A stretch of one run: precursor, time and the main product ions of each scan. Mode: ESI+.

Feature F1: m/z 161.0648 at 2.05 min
161.0642 / 100;
139.0524 / 46;
126.0412 / 15;
117.0356 / 11;
148.0661 / 5;
84.9586 / 5;
135.0514 / 5;
155.9800 / 4;
106.9386 / 3;
119.0041 / 3;
119.0349 / 3;
113.9642 / 2;
114.9745 / 2;
143.9970 / 2

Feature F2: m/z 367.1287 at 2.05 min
321.1222 / 100;
277.0964 / 23;
322.1263 / 17;
233.0689 / 17;
251.0811 / 12;
367.1328 / 8;
207.0537 / 6;
189.0456 / 5;
345.0721 / 4;
296.1153 / 3;
278.1001 / 3;
290.9532 / 3;
227.0938 / 3;
365.1379 / 2

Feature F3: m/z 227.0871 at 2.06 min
227.0860 / 100;
183.0248 / 45;
165.0215 / 41;
197.0085 / 40;
174.0239 / 34;
194.9968 / 33;
205.0706 / 29;
139.0379 / 28;
196.0712 / 28;
180.0494 / 26;
179.0059 / 25;
172.9937 / 25;
151.0370 / 25;
144.1051 / 23

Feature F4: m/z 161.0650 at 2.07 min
161.0655 / 100;
139.0528 / 16;
148.0588 / 6;
126.0450 / 4;
143.9973 / 3;
140.0569 / 3;
137.0116 / 2;
135.0493 / 2;
84.9622 / 2;
141.9600 / 2;
125.9842 / 2;
145.0160 / 2;
117.0448 / 1;
119.0005 / 1

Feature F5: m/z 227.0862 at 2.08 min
227.0872 / 100;
145.0481 / 12;
155.0405 / 12;
211.0725 / 11;
152.0481 / 10;
126.0438 / 10;
151.0340 / 9;
181.0355 / 8;
207.9837 / 8;
184.9673 / 8;
180.1406 / 8;
153.0445 / 7;
152.0258 / 7;
185.0106 / 7

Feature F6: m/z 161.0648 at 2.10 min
161.0642 / 100;
139.0512 / 14;
148.0574 / 9;
126.0422 / 7;
143.9990 / 5;
84.9581 / 3;
117.0361 / 3;
104.9862 / 2;
152.0553 / 2;
127.0335 / 2;
113.0366 / 2;
143.0363 / 2;
95.0255 / 2;
153.0561 / 1

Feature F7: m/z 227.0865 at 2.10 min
227.0856 / 100;
211.0686 / 24;
223.0450 / 21;
124.0303 / 18;
202.9922 / 13;
95.0261 / 13;
206.0202 / 12;
142.1219 / 11;
149.0582 / 10;
112.9882 / 10;
209.1594 / 10;
210.9519 / 10;
163.0302 / 7;
181.0378 / 2

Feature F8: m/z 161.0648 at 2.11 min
161.0648 / 100;
139.0520 / 12;
117.0383 / 2;
143.9955 / 2;
148.0559 / 1;
113.0391 / 1;
100.9925 / 1;
125.9860 / 1;
138.9916 / 1;
126.0413 / 1;
95.0248 / 1;
104.0336 / 1;
101.0632 / 1;
108.0325 / 1

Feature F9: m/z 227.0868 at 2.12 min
227.0873 / 100;
209.1531 / 22;
146.0430 / 19;
207.0532 / 16;
153.0535 / 15;
225.0632 / 15;
125.0370 / 15;
163.0217 / 15;
147.1234 / 14;
158.0385 / 13;
134.0415 / 12;
164.9834 / 11;
109.0281 / 11;
190.0490 / 9

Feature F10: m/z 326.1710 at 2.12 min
326.1746 / 100;
307.1339 / 65;
251.1840 / 24;
280.1656 / 21;
195.0598 / 21;
257.9681 / 14;
151.0497 / 13;
175.0818 / 12;
308.1711 / 12;
193.0652 / 12;
194.8808 / 11;
281.1451 / 10;
263.1040 / 10;
304.0736 / 10

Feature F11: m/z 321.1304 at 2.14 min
321.1304 / 100;
319.1376 / 47;
221.0649 / 13;
233.0680 / 12;
303.9067 / 12;
236.0689 / 11;
304.1877 / 11;
243.1211 / 10;
261.1259 / 10;
120.0802 / 8;
285.1609 / 7;
301.0396 / 7;
262.1641 / 5;
200.0628 / 4

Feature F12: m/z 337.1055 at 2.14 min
337.1047 / 100;
185.0794 / 11;
269.0159 / 11;
181.0417 / 10;
335.1072 / 10;
241.0283 / 10;
329.2288 / 10;
227.0880 / 10;
277.2101 / 9;
272.8851 / 8;
264.1214 / 8;
331.2150 / 8;
302.9906 / 6

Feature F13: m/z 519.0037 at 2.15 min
507.4963 / 100;
251.1210 / 37;
137.0648 / 31;
257.9225 / 27;
503.5044 / 27;
229.0892 / 24;
300.1628 / 24;
413.2653 / 23;
413.9309 / 23;
423.8075 / 23;
474.6755 / 22;
252.0499 / 21;
421.0678 / 21;
507.9889 / 20

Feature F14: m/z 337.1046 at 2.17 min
337.1035 / 100;
116.9712 / 11;
320.8935 / 11;
188.0920 / 10;
302.0557 / 10;
318.2862 / 9;
312.9281 / 9;
137.0590 / 8;
335.1598 / 8;
175.1316 / 8;
224.9415 / 7;
312.0440 / 7

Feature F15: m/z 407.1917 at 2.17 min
407.1876 / 100;
347.1691 / 26;
279.1144 / 9;
331.2185 / 7;
170.0628 / 7;
291.0464 / 7;
152.0659 / 7;
303.0831 / 6;
369.1265 / 6;
183.8964 / 6;
319.0577 / 6;
137.0594 / 6;
193.0636 / 6;
207.0511 / 5

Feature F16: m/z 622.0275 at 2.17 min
622.0256 / 100;
331.9531 / 11;
540.0051 / 11;
393.9647 / 9;
435.9807 / 7;
457.9960 / 5;
229.9827 / 5;
574.9998 / 5;
592.7231 / 5;
288.9410 / 5;
437.8438 / 5;
336.8845 / 5;
586.8120 / 5;
269.9304 / 5

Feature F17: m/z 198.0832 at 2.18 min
198.0807 / 100;
154.0508 / 22;
176.0697 / 19;
156.9720 / 15;
155.0694 / 14;
163.0339 / 14;
174.9712 / 13;
181.1269 / 12;
195.0335 / 10;
161.0908 / 5

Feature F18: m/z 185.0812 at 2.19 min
185.0784 / 100;
88.0363 / 27;
86.0955 / 20;
126.0615 / 18;
153.0551 / 17;
167.1106 / 10

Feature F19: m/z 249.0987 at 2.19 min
249.0988 / 100;
233.0849 / 19;
225.0711 / 13;
219.0527 / 13;
147.0489 / 10;
207.0545 / 9;
187.1137 / 9;
224.0756 / 8;
175.0633 / 7;
227.0875 / 7;
118.0431 / 6;
182.0434 / 6;
153.0552 / 6;
233.1129 / 5

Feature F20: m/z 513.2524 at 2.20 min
513.2512 / 100;
511.2369 / 27;
347.9734 / 7;
507.5156 / 6;
383.1994 / 6;
434.4916 / 5;
401.1315 / 5;
259.1488 / 4;
145.0538 / 4;
480.5103 / 4;
392.8189 / 4;
421.1466 / 4;
257.0153 / 4;
265.0928 / 3

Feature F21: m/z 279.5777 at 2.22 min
259.0657 / 100;
268.0655 / 93;
277.0816 / 53;
185.0795 / 52;
186.0854 / 42;
191.0328 / 39;
188.0356 / 37;
211.0504 / 33;
219.0258 / 33;
239.0876 / 28;
249.1022 / 27;
184.0700 / 27;
261.0273 / 27;
153.0538 / 27

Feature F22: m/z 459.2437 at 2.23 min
259.1179 / 100;
303.1444 / 47;
427.2167 / 33;
229.1080 / 25;
215.0915 / 22;
153.0546 / 18;
195.1235 / 14;
171.0640 / 13;
133.0836 / 12;
185.0802 / 11;
241.1107 / 10;
127.0417 / 9;
216.0951 / 9;
428.2250 / 8

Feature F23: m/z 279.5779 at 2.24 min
268.0708 / 100;
185.0793 / 50;
269.0330 / 33;
150.0213 / 30;
158.9952 / 28;
145.0152 / 28;
207.1420 / 28;
202.0519 / 28;
269.0821 / 26;
185.9131 / 26;
278.0779 / 26;
243.0615 / 24;
250.0612 / 23;
200.9212 / 23

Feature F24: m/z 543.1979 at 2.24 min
497.1945 / 100;
498.1923 / 21;
347.1049 / 15;
233.0700 / 11;
255.0515 / 9;
198.1220 / 8;
433.9450 / 7;
391.0896 / 7;
541.1937 / 7;
234.0723 / 7;
525.6110 / 6;
409.1361 / 6;
238.0537 / 6;
270.0378 / 6

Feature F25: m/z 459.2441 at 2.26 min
259.1171 / 100;
303.1426 / 53;
215.0919 / 38;
153.0542 / 34;
427.2170 / 22;
260.1193 / 12;
197.0808 / 11;
151.0957 / 11;
304.1469 / 11;
241.1069 / 11;
171.0680 / 11;
109.0281 / 9;
347.1718 / 8;
175.0930 / 6

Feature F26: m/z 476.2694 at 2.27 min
259.1198 / 100;
215.0915 / 86;
209.0821 / 84;
427.2176 / 77;
303.1369 / 52;
249.0984 / 50;
227.0897 / 49;
260.1276 / 44;
281.1039 / 42;
197.0836 / 35;
151.0972 / 34;
229.1122 / 34;
194.0539 / 28;
131.0731 / 27

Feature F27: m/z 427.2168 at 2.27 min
303.1435 / 100;
185.0846 / 71;
153.0522 / 50;
215.0934 / 38;
259.1173 / 36;
259.1415 / 36;
406.8669 / 35;
261.1387 / 33;
97.0303 / 32;
239.1513 / 30;
179.0766 / 30;
277.1266 / 29;
305.1584 / 28;
255.0259 / 27

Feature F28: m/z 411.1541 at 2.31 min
365.1485 / 100;
366.1525 / 17;
277.0996 / 11;
321.1248 / 11;
251.0829 / 10;
233.0660 / 10;
367.1466 / 4;
207.0553 / 4;
259.0888 / 4;
249.0991 / 4;
108.0820 / 4;
352.8677 / 4;
234.0830 / 3;
189.0451 / 3

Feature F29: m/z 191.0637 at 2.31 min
191.0598 / 100;
145.1028 / 57;
179.0014 / 55;
155.0020 / 48;
132.1001 / 38;
174.9692 / 37;
168.0700 / 8

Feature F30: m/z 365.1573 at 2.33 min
365.1557 / 100;
363.1617 / 66;
288.1287 / 24;
211.1471 / 21;
249.0753 / 21;
363.2039 / 21;
215.0901 / 19;
259.1718 / 18;
305.0997 / 18;
284.9404 / 18;
286.8670 / 17;
273.0860 / 16;
316.0635 / 16;
151.0921 / 15

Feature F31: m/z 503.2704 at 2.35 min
259.1190 / 100;
303.1436 / 46;
471.2455 / 39;
153.0556 / 34;
215.0908 / 30;
239.1462 / 23;
347.1691 / 22;
133.0860 / 19;
229.1085 / 17;
260.1177 / 15;
185.0793 / 15;
195.1228 / 12;
171.0660 / 11;
472.2440 / 11

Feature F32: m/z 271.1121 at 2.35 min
271.1111 / 100;
255.0991 / 12;
207.0511 / 7;
189.0408 / 6;
153.0484 / 5;
251.0837 / 5;
172.0527 / 4;
197.0737 / 4;
169.0600 / 4;
163.0287 / 4;
145.0222 / 4;
181.0397 / 4;
144.0405 / 3;
138.0445 / 3

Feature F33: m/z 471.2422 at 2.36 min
259.1199 / 100;
153.0544 / 69;
197.0786 / 35;
303.1418 / 33;
215.0937 / 32;
347.1701 / 29;
241.1066 / 24;
133.0852 / 22;
195.1219 / 21;
239.1473 / 20;
364.8235 / 19;
171.0647 / 17;
127.0402 / 15;
172.0668 / 15

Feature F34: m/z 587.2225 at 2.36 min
541.2164 / 100;
542.2153 / 28;
497.1914 / 15;
585.2178 / 8;
347.1046 / 5;
526.2822 / 5;
543.2188 / 4;
243.1521 / 4;
567.2665 / 4;
541.2845 / 4;
584.2123 / 4;
409.1329 / 3;
422.0186 / 3;
525.2455 / 3

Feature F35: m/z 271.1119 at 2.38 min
271.1124 / 100;
207.0528 / 13;
249.0996 / 9;
255.0974 / 7;
163.0287 / 5;
181.0386 / 4;
149.0342 / 3;
189.0595 / 3;
153.0466 / 3;
251.0824 / 3;
180.0556 / 2;
252.0854 / 2;
256.1075 / 2;
231.0536 / 2

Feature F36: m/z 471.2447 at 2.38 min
303.1439 / 100;
215.0898 / 94;
347.1713 / 79;
195.1189 / 50;
259.1152 / 48;
141.0545 / 46;
133.0850 / 44;
471.2455 / 43;
229.1137 / 41;
197.0838 / 40;
177.1075 / 32;
347.1979 / 31;
153.0529 / 28;
285.1372 / 28

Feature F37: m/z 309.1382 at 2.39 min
309.1394 / 100;
251.0814 / 23;
251.1264 / 14;
275.1069 / 12;
215.2240 / 11;
124.1179 / 11;
120.0849 / 10;
203.0721 / 10;
282.9102 / 9;
291.8933 / 9;
167.1169 / 8;
121.1012 / 8;
219.0862 / 8;
278.0929 / 8

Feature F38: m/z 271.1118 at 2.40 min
271.1124 / 100;
255.0989 / 6;
207.0521 / 3;
227.0864 / 3;
202.0662 / 3;
249.1009 / 3;
163.0287 / 2;
166.0575 / 2;
144.0449 / 2;
189.0432 / 2;
225.0633 / 2;
160.0576 / 2;
233.0705 / 2;
175.0630 / 2

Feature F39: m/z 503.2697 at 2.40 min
303.1456 / 100;
347.1702 / 66;
259.1176 / 65;
215.0898 / 37;
471.2448 / 23;
153.0547 / 20;
195.1222 / 19;
171.0651 / 15;
133.0851 / 12;
197.0815 / 12;
304.1501 / 12;
241.1079 / 11;
348.1727 / 10;
151.0974 / 9

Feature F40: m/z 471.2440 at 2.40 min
303.1443 / 100;
259.1201 / 98;
347.1705 / 82;
153.0559 / 82;
215.0922 / 55;
241.1050 / 50;
321.1558 / 37;
185.0787 / 34;
171.0672 / 32;
195.1237 / 30;
111.0454 / 23;
216.1159 / 23;
471.2445 / 21;
247.1535 / 20

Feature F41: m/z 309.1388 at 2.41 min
309.1387 / 100;
167.0611 / 16;
241.1073 / 16;
175.0561 / 16;
207.1202 / 16;
271.0777 / 13;
129.1027 / 12;
191.1193 / 12;
239.9029 / 11;
290.0719 / 11;
262.1180 / 10;
197.1154 / 10;
307.0429 / 9;
212.0815 / 9

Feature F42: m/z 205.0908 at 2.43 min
205.0909 / 100;
183.0787 / 23;
161.0645 / 13;
139.0497 / 4;
189.0422 / 3;
145.0155 / 1;
167.9652 / 1;
184.0816 / 1;
188.0298 / 1;
163.0223 / 1;
105.0670 / 1;
120.0449 / 1;
175.0759 / 1;
181.0596 / 1

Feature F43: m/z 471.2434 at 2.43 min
259.1129 / 100;
171.0648 / 79;
153.0552 / 41;
260.1205 / 38;
303.1414 / 33;
197.0905 / 31;
371.2321 / 29;
137.0607 / 27;
101.0727 / 26;
133.1031 / 26;
241.1104 / 26;
411.8880 / 26;
196.1222 / 25;
195.1225 / 24

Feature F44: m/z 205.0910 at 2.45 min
205.0910 / 100;
183.0771 / 25;
161.0647 / 17;
139.0513 / 3;
189.0419 / 3;
163.0279 / 2;
174.0662 / 2;
145.0187 / 1;
184.0810 / 1;
164.0302 / 1;
148.0608 / 1;
160.0594 / 1;
181.0375 / 1;
185.0734 / 1

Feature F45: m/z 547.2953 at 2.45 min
303.1440 / 100;
259.1182 / 66;
515.2670 / 50;
215.0926 / 37;
153.0557 / 31;
347.1688 / 23;
239.1491 / 23;
177.1123 / 17;
133.0890 / 16;
185.0791 / 15;
304.1491 / 15;
516.2727 / 15;
317.1594 / 13;
229.1075 / 13

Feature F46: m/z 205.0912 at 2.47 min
205.0890 / 100;
161.0635 / 40;
183.0740 / 32;
171.0422 / 6;
139.0488 / 5;
169.0917 / 5;
186.9578 / 4;
170.9600 / 3;
184.1497 / 1

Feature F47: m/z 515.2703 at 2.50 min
303.1450 / 100;
259.1175 / 98;
347.1704 / 80;
133.0858 / 61;
293.1325 / 55;
391.1965 / 40;
215.0954 / 40;
241.1075 / 35;
153.0533 / 25;
197.0838 / 23;
171.0669 / 23;
177.1163 / 21;
195.1242 / 21;
239.1461 / 20

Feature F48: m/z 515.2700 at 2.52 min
259.1172 / 100;
391.1991 / 88;
347.1747 / 80;
195.1211 / 70;
153.0572 / 64;
303.1468 / 63;
133.0847 / 45;
197.0836 / 45;
215.0905 / 43;
293.1223 / 39;
304.1467 / 30;
141.0513 / 24;
512.6119 / 22;
348.1129 / 21

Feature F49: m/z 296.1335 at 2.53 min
296.1357 / 100;
294.1265 / 89;
195.0612 / 38;
261.0931 / 29;
154.0464 / 29;
203.0663 / 27;
281.1191 / 27;
221.0389 / 25;
115.0724 / 25;
272.1120 / 24;
81.0346 / 23;
247.0462 / 23;
128.0212 / 21;
135.0426 / 20

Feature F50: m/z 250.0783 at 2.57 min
250.0794 / 100;
219.0185 / 21;
193.0586 / 21;
115.0372 / 15;
163.0581 / 12;
221.0464 / 12;
236.0202 / 10;
184.0543 / 9;
194.0675 / 9;
107.0726 / 9;
185.0400 / 8;
202.0657 / 7;
232.0181 / 7;
87.0416 / 7

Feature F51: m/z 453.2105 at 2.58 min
453.2100 / 100;
315.1410 / 4;
451.2141 / 3;
265.1631 / 1;
183.0238 / 1;
432.2085 / 1;
153.0516 / 1;
187.0617 / 1;
293.1233 / 1;
352.0968 / 1;
433.1765 / 1;
137.0571 / 1;
245.0422 / 1;
251.1670 / 1

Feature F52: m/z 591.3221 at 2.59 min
347.1700 / 100;
391.1959 / 93;
303.1433 / 86;
259.1172 / 44;
559.2979 / 42;
435.2242 / 36;
153.0552 / 27;
215.0910 / 21;
133.0861 / 20;
348.1720 / 19;
392.1990 / 16;
197.0808 / 16;
241.1072 / 16;
239.1484 / 15

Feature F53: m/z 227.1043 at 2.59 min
227.1044 / 100;
205.0903 / 18;
183.0821 / 11;
207.0514 / 9;
189.0430 / 7;
209.1454 / 6;
161.0725 / 4;
169.0884 / 3;
123.0197 / 3;
173.1306 / 3;
152.0645 / 3;
208.0601 / 3;
139.0491 / 3;
163.0442 / 3

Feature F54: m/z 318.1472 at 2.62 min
318.1470 / 100;
316.1407 / 63;
197.0797 / 13;
109.0289 / 9;
195.0537 / 8;
191.0664 / 8;
252.0856 / 7;
205.0769 / 6;
263.0999 / 6;
232.8694 / 6;
261.1168 / 6;
168.0519 / 6;
175.0527 / 5;
217.0491 / 5

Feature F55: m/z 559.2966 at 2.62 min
347.1747 / 100;
435.2215 / 80;
391.1969 / 76;
259.1162 / 59;
285.1319 / 29;
304.1483 / 28;
197.0772 / 25;
153.0527 / 25;
177.1125 / 22;
133.0838 / 21;
241.1127 / 21;
249.0667 / 19;
361.0782 / 19;
155.0807 / 18

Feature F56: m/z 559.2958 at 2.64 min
303.1422 / 100;
215.0923 / 61;
259.1208 / 52;
197.0826 / 33;
241.1064 / 31;
347.1748 / 31;
185.0836 / 30;
125.0582 / 25;
153.0485 / 21;
301.3160 / 21;
221.1424 / 19;
304.1411 / 17;
239.1504 / 17;
325.1086 / 15

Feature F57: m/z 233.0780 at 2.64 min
233.0796 / 100;
213.0247 / 22;
175.9989 / 20;
179.0566 / 15;
199.0585 / 14;
188.9712 / 11

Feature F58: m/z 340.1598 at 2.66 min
340.1602 / 100;
338.1526 / 58;
338.6573 / 20;
337.6576 / 10;
193.0646 / 7;
219.0851 / 7;
303.1373 / 7;
197.0853 / 6;
133.0859 / 6;
237.0895 / 6;
215.0522 / 5;
315.1601 / 5;
338.2066 / 5;
205.0785 / 5

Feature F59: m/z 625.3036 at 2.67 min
625.3039 / 100;
622.0324 / 16;
315.1432 / 8;
337.1487 / 7;
569.2670 / 4;
620.9832 / 4;
329.1544 / 4;
299.0392 / 3;
329.6629 / 3;
359.6637 / 3;
338.6518 / 3;
391.2014 / 3;
469.6969 / 3;
289.9446 / 3

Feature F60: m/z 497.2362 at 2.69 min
497.2348 / 100;
495.2433 / 8;
337.1582 / 6;
473.1817 / 3;
187.0241 / 3;
275.1456 / 2;
421.3014 / 2;
473.6931 / 2;
233.0689 / 2;
374.2177 / 2;
437.3067 / 2;
374.1111 / 2;
425.0747 / 2;
133.0816 / 1

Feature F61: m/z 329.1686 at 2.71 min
320.1012 / 100;
261.1275 / 54;
217.1044 / 50;
173.0810 / 34;
177.0074 / 33;
303.1457 / 32;
133.0868 / 29;
197.0778 / 29;
307.1404 / 25;
174.0801 / 24;
305.1547 / 22;
129.0542 / 22;
259.1206 / 19;
224.0805 / 17

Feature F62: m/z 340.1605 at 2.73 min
340.1606 / 100;
338.1532 / 36;
303.1432 / 31;
195.1212 / 26;
133.0856 / 22;
151.0985 / 22;
239.1463 / 17;
107.0715 / 17;
337.6585 / 16;
263.1067 / 15;
283.1764 / 13;
89.0591 / 13;
153.0534 / 12;
197.0820 / 11

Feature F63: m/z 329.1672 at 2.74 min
173.0761 / 100;
329.1643 / 98;
217.1011 / 36;
305.1605 / 28;
109.0285 / 26;
254.0786 / 26;
271.0778 / 26;
303.1454 / 25;
204.0071 / 25;
219.0880 / 25;
129.0532 / 24;
241.1085 / 22;
193.9736 / 21;
215.0603 / 20

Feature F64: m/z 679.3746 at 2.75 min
391.1958 / 100;
347.1704 / 76;
435.2223 / 64;
303.1449 / 48;
647.3478 / 26;
241.1073 / 22;
259.1180 / 21;
479.2504 / 19;
133.0861 / 18;
392.1985 / 16;
285.1346 / 15;
436.2247 / 13;
348.1766 / 13;
153.0552 / 13

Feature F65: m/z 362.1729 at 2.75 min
362.1735 / 100;
360.1695 / 23;
359.6650 / 15;
360.6676 / 5;
153.0541 / 4;
219.0832 / 3;
217.1045 / 3;
193.0662 / 2;
129.0508 / 2;
261.1311 / 2;
305.1502 / 2;
307.1398 / 2;
260.1197 / 2;
337.6561 / 2

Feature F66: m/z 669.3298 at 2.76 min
669.3303 / 100;
159.0683 / 6;
313.1529 / 5;
359.6631 / 5;
270.0547 / 5;
239.1528 / 4;
189.0430 / 4;
667.3734 / 4;
523.8367 / 4;
454.1557 / 4;
187.0532 / 4;
264.0163 / 4;
177.1072 / 4;
345.1443 / 4

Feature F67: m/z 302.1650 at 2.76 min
153.0579 / 100;
290.0852 / 71;
231.2551 / 56;
157.0982 / 45;
121.0982 / 35;
194.0904 / 34;
283.0719 / 33;
161.0959 / 33;
233.0713 / 33;
93.0673 / 32;
292.0731 / 32;
299.0908 / 31;
287.1470 / 31;
181.0510 / 31

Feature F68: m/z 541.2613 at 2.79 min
541.2631 / 100;
539.2690 / 24;
181.0540 / 9;
453.9463 / 5;
403.8892 / 5;
115.9644 / 4;
221.1314 / 4;
343.1090 / 4;
211.0588 / 4;
325.0941 / 4;
389.1252 / 3;
201.1297 / 3;
354.8818 / 3;
507.5076 / 3

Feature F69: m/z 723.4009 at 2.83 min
435.2221 / 100;
391.1968 / 88;
347.1693 / 76;
479.2477 / 56;
303.1431 / 40;
241.1080 / 30;
691.3748 / 28;
392.1992 / 26;
285.1330 / 25;
153.0546 / 24;
436.2264 / 23;
133.0862 / 20;
348.1751 / 19;
523.2710 / 15

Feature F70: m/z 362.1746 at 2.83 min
362.1728 / 100;
151.0968 / 56;
195.1235 / 51;
360.1653 / 41;
133.0863 / 37;
153.0528 / 34;
89.0592 / 25;
107.0702 / 21;
347.1703 / 17;
241.1096 / 17;
239.1519 / 16;
259.1209 / 15;
283.1766 / 14;
197.0804 / 14

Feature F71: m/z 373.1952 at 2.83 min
217.1049 / 100;
173.0782 / 98;
305.1575 / 81;
261.1313 / 69;
89.0598 / 50;
129.0526 / 35;
153.0559 / 31;
133.0865 / 30;
349.1843 / 30;
373.1906 / 26;
347.1717 / 24;
285.1362 / 21;
241.1074 / 16;
348.1730 / 16

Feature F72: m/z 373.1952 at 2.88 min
217.1080 / 100;
173.0776 / 96;
261.1296 / 79;
153.0544 / 71;
347.1694 / 56;
305.1574 / 54;
349.1846 / 36;
303.1452 / 28;
133.0871 / 23;
109.0284 / 23;
215.0928 / 21;
129.0533 / 18;
229.1067 / 17;
262.1382 / 17

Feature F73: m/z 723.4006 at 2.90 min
391.1964 / 100;
435.2223 / 78;
347.1688 / 73;
241.1066 / 40;
479.2495 / 38;
285.1341 / 27;
691.3684 / 26;
303.1421 / 26;
153.0556 / 24;
197.0801 / 23;
392.1977 / 18;
436.2257 / 14;
133.0849 / 13;
329.1594 / 12

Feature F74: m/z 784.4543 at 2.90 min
784.4540 / 100;
479.2475 / 36;
435.2227 / 36;
391.1939 / 32;
347.1705 / 26;
735.4042 / 25;
523.2760 / 15;
241.1086 / 15;
567.2985 / 12;
133.0863 / 10;
436.2271 / 9;
303.1444 / 9;
153.0554 / 8;
197.0813 / 8

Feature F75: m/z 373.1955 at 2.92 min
173.0796 / 100;
109.0298 / 79;
261.1306 / 69;
89.0592 / 54;
217.1012 / 54;
305.1539 / 52;
129.0524 / 46;
174.0832 / 31;
153.0538 / 30;
241.1045 / 25;
350.1887 / 24;
215.0930 / 24;
373.1941 / 22;
153.0750 / 21

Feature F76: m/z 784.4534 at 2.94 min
784.4523 / 100;
347.1699 / 32;
391.1960 / 30;
435.2209 / 24;
735.3978 / 20;
567.3044 / 15;
479.2471 / 14;
241.1059 / 14;
523.2739 / 9;
329.1599 / 9;
392.1999 / 9;
153.0554 / 8;
285.1358 / 8;
109.0277 / 7

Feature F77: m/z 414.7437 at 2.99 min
195.1241 / 100;
261.1298 / 69;
305.1564 / 68;
133.0875 / 56;
349.1777 / 43;
217.1077 / 41;
173.0776 / 36;
239.1493 / 31;
317.1555 / 30;
347.1686 / 30;
413.1985 / 28;
175.0987 / 27;
241.1082 / 27;
371.2280 / 26

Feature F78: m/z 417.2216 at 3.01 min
217.1045 / 100;
261.1310 / 65;
305.1587 / 60;
173.0784 / 58;
349.1809 / 55;
153.0532 / 45;
133.0862 / 42;
347.1700 / 35;
241.1063 / 30;
89.0597 / 29;
391.1951 / 29;
393.2115 / 25;
306.1632 / 22;
195.1258 / 21

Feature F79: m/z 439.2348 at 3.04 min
217.1053 / 100;
305.1578 / 98;
261.1320 / 87;
173.0788 / 78;
349.1854 / 69;
133.0843 / 55;
195.1230 / 46;
153.0550 / 39;
241.1068 / 28;
393.2116 / 27;
435.2164 / 27;
177.1115 / 26;
391.1928 / 26;
239.1478 / 23

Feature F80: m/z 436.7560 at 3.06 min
305.1568 / 100;
239.1498 / 87;
261.1327 / 85;
133.0865 / 77;
217.1052 / 71;
349.1891 / 69;
347.1764 / 49;
283.1761 / 46;
435.2230 / 44;
195.1210 / 43;
173.0792 / 41;
391.1968 / 37;
303.1396 / 37;
89.0582 / 33

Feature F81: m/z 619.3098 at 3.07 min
619.3062 / 100;
109.0294 / 14;
391.1964 / 14;
616.7971 / 13;
616.2905 / 12;
435.2200 / 10;
285.1329 / 10;
283.1764 / 9;
523.2689 / 7;
241.1063 / 7;
251.0777 / 7;
215.0831 / 6;
540.0030 / 6;
278.1081 / 6

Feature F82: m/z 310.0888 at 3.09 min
310.0873 / 100;
235.0840 / 48;
213.8830 / 44;
237.0262 / 41;
193.0417 / 33;
238.0725 / 32;
202.0449 / 30;
167.0696 / 30;
249.0431 / 30;
263.1121 / 28;
174.9675 / 25;
286.0820 / 25;
125.0586 / 24;
275.1559 / 24

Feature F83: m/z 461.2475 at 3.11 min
133.0854 / 100;
305.1565 / 88;
349.1862 / 83;
261.1323 / 68;
217.1053 / 67;
89.0595 / 59;
173.0760 / 54;
393.2110 / 51;
437.2294 / 46;
435.2249 / 44;
153.0565 / 41;
239.1503 / 41;
391.1915 / 39;
436.2324 / 36

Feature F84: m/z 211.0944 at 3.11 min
211.0920 / 100;
149.0618 / 23;
109.1025 / 18;
115.9676 / 14;
136.1158 / 12;
105.0318 / 11;
149.0935 / 11;
123.1139 / 10;
166.9339 / 9;
193.1524 / 9;
152.1161 / 8;
167.0697 / 8;
192.1509 / 8;
135.1133 / 7

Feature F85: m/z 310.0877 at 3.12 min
117.0587 / 100;
248.1002 / 75;
293.2054 / 75;
291.1652 / 71;
220.1809 / 70;
253.0100 / 67;
193.1607 / 66;
237.8731 / 64;
165.0559 / 62;
296.1136 / 59;
118.0898 / 57;
281.0891 / 55;
226.8926 / 52;
240.1546 / 51

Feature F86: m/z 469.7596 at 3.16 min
305.1617 / 100;
261.1355 / 96;
453.2153 / 82;
393.2143 / 80;
349.1859 / 79;
133.0906 / 60;
197.0796 / 49;
173.0808 / 48;
89.0684 / 40;
321.1244 / 37;
233.0975 / 37;
239.1494 / 37;
317.6684 / 37;
223.0902 / 36

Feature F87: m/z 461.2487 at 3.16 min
217.1031 / 100;
133.0890 / 84;
261.1325 / 65;
393.2113 / 55;
317.1558 / 50;
370.9045 / 50;
373.1880 / 47;
459.2379 / 47;
346.7022 / 46;
152.1049 / 42;
209.1335 / 40;
125.0560 / 39;
262.1452 / 39;
349.2043 / 38

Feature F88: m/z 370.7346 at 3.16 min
133.0846 / 100;
89.0588 / 26;
177.1159 / 26;
305.9011 / 21;
89.0869 / 19;
124.0802 / 18;
362.7272 / 17;
343.0926 / 16;
335.1588 / 15;
194.9674 / 15;
182.0528 / 14;
155.0968 / 14;
182.9950 / 14;
258.1642 / 13

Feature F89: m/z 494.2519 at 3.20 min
494.2503 / 100;
491.2428 / 21;
261.1269 / 13;
435.2230 / 12;
491.7484 / 11;
305.1553 / 11;
133.0856 / 10;
349.1814 / 8;
217.1069 / 8;
239.1447 / 8;
373.1883 / 7;
339.6696 / 6;
391.1967 / 6;
437.2373 / 6

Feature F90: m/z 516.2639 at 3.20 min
516.2707 / 100;
513.2615 / 18;
261.1311 / 14;
305.1520 / 11;
513.7600 / 11;
514.2552 / 10;
349.1817 / 9;
393.2077 / 9;
241.1025 / 8;
393.2723 / 8;
133.0818 / 8;
283.1724 / 7;
498.5053 / 7;
327.1972 / 7

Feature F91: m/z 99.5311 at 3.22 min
88.0248 / 100;
97.0259 / 59;
79.0164 / 42

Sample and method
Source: Homo sapiens
Acquired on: maXis
This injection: material: facial skin swab; extract: ethanol-water 1:1; method: C18 reverse phase, ESI positive, maXis; clinical group: healthy
Dataset: Shiseido skin samples
Repository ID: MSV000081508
